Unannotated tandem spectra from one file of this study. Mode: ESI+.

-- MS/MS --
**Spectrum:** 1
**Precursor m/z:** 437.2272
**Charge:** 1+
[60.0440,4];
[86.0968,17];
[110.0716,20];
[120.0803,3];
[146.0616,3];
[159.0925,10];
[166.0603,41];
[178.1301,6];
[188.0668,9];
[195.0854,3];
[207.1599,4];
[223.1547,13];
[224.1572,5];
[234.1236,21];
[235.1265,4];
[250.1645,16];
[251.1497,100];
[252.1527,13];
[254.1299,3];
[277.0718,3];
[279.1163,3];
[290.1587,13];
[296.1375,3];
[302.1581,5];
[306.1204,4];
[308.1728,12];
[309.1732,5];
[312.0671,5];
[324.1304,12];
[352.1306,5];
[366.1330,3];
[402.1726,4];
[405.1805,3];
[409.2243,5];
[437.2297,71]

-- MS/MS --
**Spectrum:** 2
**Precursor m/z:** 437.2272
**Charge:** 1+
[56.0489,3];
[86.0964,28];
[107.0467,4];
[110.0698,17];
[122.0720,3];
[130.0651,3];
[159.0905,4];
[165.0777,7];
[166.0602,39];
[187.0837,4];
[207.1564,7];
[223.1515,8];
[223.1758,4];
[234.1208,21];
[250.1632,26];
[251.1490,100];
[252.1530,7];
[296.1432,5];
[298.1319,4];
[306.1147,5];
[306.1312,4];
[308.1671,10];
[324.1312,11];
[352.1225,5];
[373.1278,4];
[380.7737,6];
[393.1692,5];
[401.0624,4];
[427.1673,4];
[427.2598,5];
[437.2264,78]

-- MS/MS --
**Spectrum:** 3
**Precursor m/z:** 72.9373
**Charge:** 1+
[44.9924,5];
[45.0341,15];
[55.9347,77];
[72.9374,100]

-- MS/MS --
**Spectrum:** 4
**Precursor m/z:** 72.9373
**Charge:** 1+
[43.0179,4];
[44.9919,4];
[45.0339,11];
[55.0548,4];
[55.9345,66];
[72.9371,100]

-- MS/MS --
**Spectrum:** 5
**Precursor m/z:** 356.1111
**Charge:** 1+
[70.0630,7];
[84.0794,16];
[85.0265,13];
[86.0955,26];
[110.0711,18];
[116.9738,10];
[149.9228,3];
[150.0273,16];
[151.0362,21];
[151.0934,12];
[178.0172,24];
[187.1207,18];
[191.1088,10];
[202.1122,5];
[209.0956,6];
[219.7923,10];
[228.0638,56];
[228.1189,7];
[228.8303,4];
[229.0724,64];
[240.0970,18];
[267.9993,14];
[280.1176,20];
[285.1276,16];
[286.1433,28];
[292.0819,35];
[292.1330,3];
[297.0885,17];
[302.0719,13];
[303.7322,7];
[311.0455,5];
[311.2971,6];
[311.9677,13];
[324.1018,15];
[324.8492,17];
[356.1138,100]

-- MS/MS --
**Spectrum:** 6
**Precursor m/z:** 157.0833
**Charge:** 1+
[43.0171,3];
[44.0499,80];
[51.9402,8];
[52.9481,100];
[53.9416,3];
[56.9410,16];
[69.0704,25];
[70.0299,13];
[70.9570,11];
[72.9871,37];
[73.0728,3];
[73.9532,13];
[77.0376,16];
[81.9495,9];
[83.0339,13];
[83.0862,7];
[83.9308,95];
[86.0975,10];
[96.9374,81];
[98.9499,4];
[99.9681,3];
[112.8967,18];
[115.9489,10];
[128.0585,13];
[129.0662,31]

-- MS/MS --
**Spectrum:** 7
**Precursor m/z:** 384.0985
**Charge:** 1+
[58.0661,3];
[59.0482,7];
[114.0601,2];
[117.0682,2];
[123.0816,3];
[147.0748,8];
[150.0534,5];
[150.0893,9];
[151.0985,1];
[164.0747,2];
[171.0516,4];
[172.0446,2];
[179.1024,2];
[183.0708,4];
[190.0836,29];
[196.0857,4];
[210.1085,2];
[217.0044,38];
[218.0092,10];
[221.1284,4];
[231.0146,5];
[240.0298,5];
[245.9643,4];
[265.1035,4];
[268.1318,1];
[276.0806,4];
[313.0945,6];
[320.1374,41];
[321.1308,2];
[340.1427,7];
[352.7719,2];
[366.2335,2];
[382.0795,5];
[384.0992,100]

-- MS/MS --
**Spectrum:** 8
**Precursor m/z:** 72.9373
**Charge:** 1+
[40.0198,3];
[44.9927,5];
[45.0341,17];
[55.9349,70];
[56.0493,5];
[57.0566,5];
[72.9372,100]

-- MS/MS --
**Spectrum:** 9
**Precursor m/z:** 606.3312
[104.1069,2];
[110.0695,6];
[128.0925,2];
[166.0602,17];
[175.1158,5];
[207.1628,2];
[223.1547,10];
[228.0940,2];
[229.0927,3];
[234.1212,14];
[235.1260,2];
[251.1490,44];
[252.1505,4];
[253.1618,3];
[279.1226,2];
[296.1481,3];
[324.1417,2];
[384.2594,2];
[385.1540,2];
[401.2845,4];
[437.2287,10];
[438.2276,2];
[472.2213,2];
[473.2377,2];
[488.3079,2];
[524.8991,3];
[546.1752,2];
[549.7853,25];
[550.2913,13];
[559.3546,2];
[566.2778,2];
[585.6635,2];
[597.3169,2];
[597.8209,5];
[602.5952,2];
[606.3288,100]

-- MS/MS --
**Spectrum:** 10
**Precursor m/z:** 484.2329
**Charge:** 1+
[119.0868,5];
[141.0685,63];
[308.1999,100];
[309.2024,18];
[484.2315,11]

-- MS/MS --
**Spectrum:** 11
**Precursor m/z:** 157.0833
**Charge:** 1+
[51.9401,30];
[52.9479,64];
[53.9398,10];
[53.9487,17];
[55.0528,22];
[61.0402,22];
[65.9432,4];
[66.9836,11];
[67.9333,9];
[69.0679,10];
[79.9482,19];
[83.9298,100];
[84.9380,4];
[92.9660,11];
[94.9466,13];
[94.9660,6];
[94.9953,10];
[96.9369,58];
[97.9373,3];
[98.9455,12];
[99.0762,4];
[111.0087,6];
[115.1294,19];
[124.9550,4];
[129.0693,40];
[141.0674,16];
[141.1738,4]

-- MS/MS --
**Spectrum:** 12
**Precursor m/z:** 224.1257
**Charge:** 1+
[83.9658,36];
[84.9588,89];
[95.0852,77];
[96.9715,21];
[120.9491,46];
[122.9881,31];
[134.0638,61];
[137.9695,7];
[145.0474,84];
[145.0628,58];
[148.9086,26];
[159.9091,58];
[164.0721,73];
[165.0549,18];
[165.0667,6];
[166.0591,28];
[175.9357,100];
[175.9827,3];
[178.0614,19];
[179.1444,21];
[192.8687,42];
[204.9031,17];
[224.1252,73]

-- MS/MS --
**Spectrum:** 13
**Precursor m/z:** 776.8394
[72.0808,6];
[175.1179,30];
[214.1174,4];
[230.0782,6];
[240.1322,9];
[246.1543,41];
[247.1561,5];
[268.1280,10];
[333.1870,100];
[334.1909,10];
[373.1340,6];
[382.1697,21];
[480.1720,5];
[480.2548,80];
[481.2587,16];
[497.1966,32];
[498.2005,5];
[594.2136,6];
[611.2394,15];
[627.3222,13];
[628.3237,4];
[634.7619,7];
[643.2763,20];
[643.7747,9];
[684.3448,56];
[685.3464,13];
[723.2564,7];
[740.2830,37];
[741.2837,11];
[759.3209,7];
[759.8162,8];
[767.8312,18];
[768.3265,27];
[768.8229,25];
[769.3235,5];
[776.8359,14]

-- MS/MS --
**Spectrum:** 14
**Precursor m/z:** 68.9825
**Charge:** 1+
[41.0387,100];
[42.0339,93];
[42.0648,4];
[42.1795,10];
[52.9399,10]

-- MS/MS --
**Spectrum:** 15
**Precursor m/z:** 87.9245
[41.0395,19];
[42.0346,43];
[43.0543,31];
[46.0659,100];
[46.9882,73];
[55.9340,12];
[55.9574,60];
[55.9789,14];
[56.9344,25];
[62.9818,11];
[69.9381,5];
[70.0633,5];
[70.9402,15];
[72.9389,9]

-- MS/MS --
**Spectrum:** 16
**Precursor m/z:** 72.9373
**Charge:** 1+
[41.0388,4];
[43.0182,3];
[44.9968,5];
[45.0339,11];
[55.0542,3];
[55.9349,96];
[72.9374,100]

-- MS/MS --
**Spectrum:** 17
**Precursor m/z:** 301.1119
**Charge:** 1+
[87.0804,4];
[99.0427,5];
[111.0804,4];
[118.0275,5];
[123.0780,15];
[130.0634,8];
[137.0778,7];
[143.0837,4];
[156.8915,4];
[158.0818,5];
[159.0173,4];
[161.0917,5];
[162.0523,3];
[164.8721,5];
[185.1307,6];
[186.0669,5];
[187.0350,100];
[198.0829,5];
[209.0825,3];
[212.0907,4];
[213.0868,8];
[215.1134,4];
[224.0941,4];
[226.0741,5];
[227.1174,31];
[229.0928,4];
[229.1213,3];
[238.0850,3];
[240.0910,12];
[241.0974,55];
[255.1128,91];
[256.1070,5];
[257.1289,5];
[273.1179,7];
[283.1051,26];
[286.7351,5]

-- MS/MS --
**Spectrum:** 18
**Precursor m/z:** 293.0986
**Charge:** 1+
[61.0096,40];
[83.0466,26];
[91.0536,60];
[97.0247,54];
[98.9516,13];
[161.0027,61];
[169.0964,39];
[169.8759,21];
[170.8645,39];
[173.1306,29];
[177.0017,27];
[177.0882,13];
[184.0825,10];
[193.1497,12];
[202.9799,23];
[203.8008,16];
[205.0281,100];
[216.8468,44];
[216.9862,26];
[217.0800,51];
[227.1174,42];
[230.9389,57];
[231.8371,24];
[233.0787,62];
[233.0999,73];
[235.1288,38];
[239.1055,35];
[247.0800,21];
[249.8381,16];
[250.9975,34];
[261.0756,57];
[261.1094,99];
[261.1482,9];
[262.8936,16];
[262.9446,61];
[275.1608,25]

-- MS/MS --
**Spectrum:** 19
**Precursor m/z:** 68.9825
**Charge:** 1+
[40.4938,29];
[41.0396,100]

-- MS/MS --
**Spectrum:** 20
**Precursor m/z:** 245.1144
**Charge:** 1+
[51.9401,42];
[53.0844,28];
[53.9392,63];
[56.9640,23];
[84.9572,8];
[93.0011,20];
[110.0482,29];
[111.8683,48];
[124.8771,49];
[126.8746,24];
[139.8662,16];
[152.8685,32];
[154.0668,13];
[155.8581,17];
[155.8754,6];
[159.0819,77];
[159.1120,92];
[159.1488,7];
[167.0809,5];
[167.8590,13];
[169.9783,30];
[170.8641,20];
[170.9734,30];
[171.8474,12];
[184.8596,65];
[191.0672,91];
[196.9506,33];
[198.9111,21];
[201.0037,93];
[206.8773,5];
[209.0035,14];
[227.2793,4];
[228.1556,13];
[245.1163,100]

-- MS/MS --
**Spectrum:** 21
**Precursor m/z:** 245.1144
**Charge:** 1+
[72.9360,4];
[84.9360,4];
[84.9584,16];
[84.9827,2];
[86.0946,4];
[110.0536,2];
[116.0254,42];
[116.0656,1];
[120.0805,24];
[120.1102,1];
[121.0981,5];
[124.9333,3];
[125.8869,14];
[129.0683,16];
[159.0792,24];
[159.1157,20];
[168.8631,19];
[168.8958,2];
[170.8643,4];
[171.8535,26];
[181.0835,26];
[181.1040,25];
[182.8936,9];
[183.0956,16];
[196.9468,32];
[199.1249,17];
[199.8608,7];
[212.8351,25];
[217.0375,28];
[245.1153,100]

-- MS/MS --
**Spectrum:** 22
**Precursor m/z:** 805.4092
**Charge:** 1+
[159.0884,3];
[170.0571,2];
[201.1270,1];
[246.1056,1];
[270.1022,1];
[273.1249,1];
[316.1329,2];
[340.1319,1];
[341.1850,2];
[359.1859,2];
[385.1429,3];
[386.1345,2];
[403.1588,4];
[403.2618,1];
[456.1819,2];
[470.2142,1];
[474.1978,1];
[490.2844,4];
[510.2239,1];
[543.2164,1];
[544.1617,1];
[545.2766,2];
[561.2233,1];
[629.2910,1];
[638.2787,1];
[646.3296,1];
[647.3271,1];
[656.3088,4];
[657.2959,2];
[674.3121,16];
[675.3279,1];
[764.9209,1];
[769.3848,1];
[787.3943,3];
[788.3895,2];
[805.4074,100]

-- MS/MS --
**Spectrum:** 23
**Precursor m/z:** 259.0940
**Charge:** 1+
[51.9402,7];
[52.9403,9];
[56.9634,20];
[84.9579,14];
[87.0996,10];
[113.9758,16];
[120.8743,12];
[125.0016,6];
[127.8581,11];
[136.8738,18];
[154.9027,16];
[164.8741,43];
[165.8693,14];
[167.0741,10];
[169.8709,6];
[170.0563,14];
[170.9870,4];
[172.8705,19];
[173.8687,13];
[180.8687,77];
[184.8604,47];
[185.9474,5];
[186.9119,14];
[199.1039,11];
[212.1270,9];
[213.0754,33];
[213.9495,5];
[214.0199,9];
[214.0792,22];
[218.9187,33];
[226.8677,4];
[239.0474,7];
[240.1171,5];
[241.0721,15];
[241.9857,11];
[259.0936,100]

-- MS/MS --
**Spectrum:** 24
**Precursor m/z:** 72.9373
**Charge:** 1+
[44.9930,11];
[45.0347,9];
[55.9350,98];
[56.0493,3];
[72.9377,100]

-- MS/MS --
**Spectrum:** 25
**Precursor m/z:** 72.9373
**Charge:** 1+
[44.9969,2];
[45.0339,12];
[55.0192,3];
[55.9349,75];
[57.0575,2];
[72.9374,100]

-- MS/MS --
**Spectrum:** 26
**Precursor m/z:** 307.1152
[67.0549,3];
[141.0695,100];
[215.0734,26];
[217.0932,9];
[220.9799,4];
[242.8665,3];
[261.0785,13];
[279.0055,5];
[307.1143,6]

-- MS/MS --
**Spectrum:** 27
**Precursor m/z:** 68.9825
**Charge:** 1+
[40.9868,84];
[42.0337,93];
[53.0393,100];
[53.9387,95]

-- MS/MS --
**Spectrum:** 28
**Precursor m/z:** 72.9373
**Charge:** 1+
[43.0181,5];
[44.9923,2];
[45.0343,13];
[46.9943,2];
[55.9346,55];
[72.9374,100]

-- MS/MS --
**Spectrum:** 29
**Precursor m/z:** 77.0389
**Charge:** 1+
[46.9871,19];
[49.0079,23];
[50.0152,100];
[51.0229,81]

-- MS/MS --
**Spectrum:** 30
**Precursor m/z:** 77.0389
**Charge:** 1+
[46.9876,100];
[51.0231,86];
[55.9455,20]

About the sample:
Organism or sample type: Homo sapiens
Instrument: 6545 Q-TOF LC/MS
Study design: The study tests how chromatographic conditions affect compound identification in untargeted metabolomics of human samples. HILIC and reversed-phase LC were compared while varying injection volume, sample dilution, gradient length and iterative acquisition.
Project: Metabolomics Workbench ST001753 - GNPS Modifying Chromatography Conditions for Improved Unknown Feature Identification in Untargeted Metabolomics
